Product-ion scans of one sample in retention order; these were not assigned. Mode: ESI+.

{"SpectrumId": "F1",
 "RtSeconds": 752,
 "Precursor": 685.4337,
 "mz_values": [685.4382,615.4883,549.3577,497.2607,481.2287,437.1855,413.2172,395.1351,381.2090,371.1668,371.1094,343.2197,343.0786,343.0107,304.0005,295.1564,294.8568,286.0246,270.9819,269.1316,251.1280,237.1204,233.1071,226.9459,211.0946,205.1227,198.0657,197.0846,195.0993,181.0803,176.0760,166.0520,163.0066,135.0046,123.0479,109.1029],
 "intensity_values": [100,10,4,4,4,6,4,4,5,6,4,6,4,4,4,11,4,4,6,4,7,4,5,6,4,4,4,4,4,8,4,4,4,10,8,4]}

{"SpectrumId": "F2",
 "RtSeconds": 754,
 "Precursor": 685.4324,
 "mz_values": [685.4393,683.6201,615.5070,615.4727,423.1906,397.2193,351.1865,325.1100,292.1955,282.2791,277.0260,251.0962,176.0610,163.1102,149.0894],
 "intensity_values": [100,4,10,4,3,3,4,4,3,3,4,4,4,3,4]}

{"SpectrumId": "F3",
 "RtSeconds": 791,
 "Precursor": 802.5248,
 "mz_values": [802.5173,800.5496,799.5085,799.3433,798.5032,565.2565,539.2781,538.2761,527.1746,522.2590,521.2869,520.2666,518.2599,503.2712,502.2591,485.2542,484.2468,415.0817,359.1834,326.1731,310.9310,226.9541,208.1225,200.9515,196.1288,184.0733,181.0883,164.0039,149.9995,148.0074,146.9816,141.0859,133.0851,123.0407,101.1036,89.0622],
 "intensity_values": [10,8,6,6,8,6,7,7,6,5,9,23,5,7,21,10,14,5,6,6,6,10,7,16,5,100,6,7,13,22,9,5,9,6,5,8]}

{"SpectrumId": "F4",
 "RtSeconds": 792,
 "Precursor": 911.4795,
 "mz_values": [911.4922,909.5344,908.5052,848.5101,818.8428,774.5336,650.5179,647.5010,510.2257,509.2044,432.9738,420.9111,339.1874,336.9159,328.1972,321.1205,284.0272,283.0201,226.9530,200.9458,142.9474,99.1193],
 "intensity_values": [15,13,7,6,5,6,7,6,6,9,5,5,5,10,6,6,16,100,23,6,6,6]}

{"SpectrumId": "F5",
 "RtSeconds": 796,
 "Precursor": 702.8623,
 "mz_values": [497.2570,430.9152,362.9238,294.9317,227.9533,226.9499,184.0704,158.9646],
 "intensity_values": [3,6,21,3,6,100,4,19]}

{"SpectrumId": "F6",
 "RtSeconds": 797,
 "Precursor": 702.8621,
 "mz_values": [430.9059,362.9253,294.9368,227.9545,226.9504,184.0706,158.9616,90.9763],
 "intensity_values": [5,19,6,5,100,3,28,4]}

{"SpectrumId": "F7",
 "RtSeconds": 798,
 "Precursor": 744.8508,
 "mz_values": [742.5729,655.8660,582.8755,540.8930,472.9067,455.2714,404.9125,394.8903,337.9290,336.9236,270.9736,268.9323,252.9661,226.9493,200.9507,199.0975,184.0721,158.9645,146.1176,139.0775,137.0609,135.0020,77.0491],
 "intensity_values": [9,4,6,4,7,4,18,5,7,66,8,6,5,30,100,4,26,11,4,4,4,5,5]}

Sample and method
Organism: Mus musculus
Mass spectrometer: maXis 4G
Study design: Mice were gavaged with vehicle or bile acids (glycocholic, taurocholic, a mix of novel phenylalanocholic, leucocholic and tyrosocholic acids, and PLT). Feces, blood and gut and liver tissues were sampled to follow bile acid metabolism and distribution.
Sample: material: ileum; extract: methanol-water (7:3); treatment: glycocholic acid gavage
Data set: Bile acids gavage experiment
MassIVE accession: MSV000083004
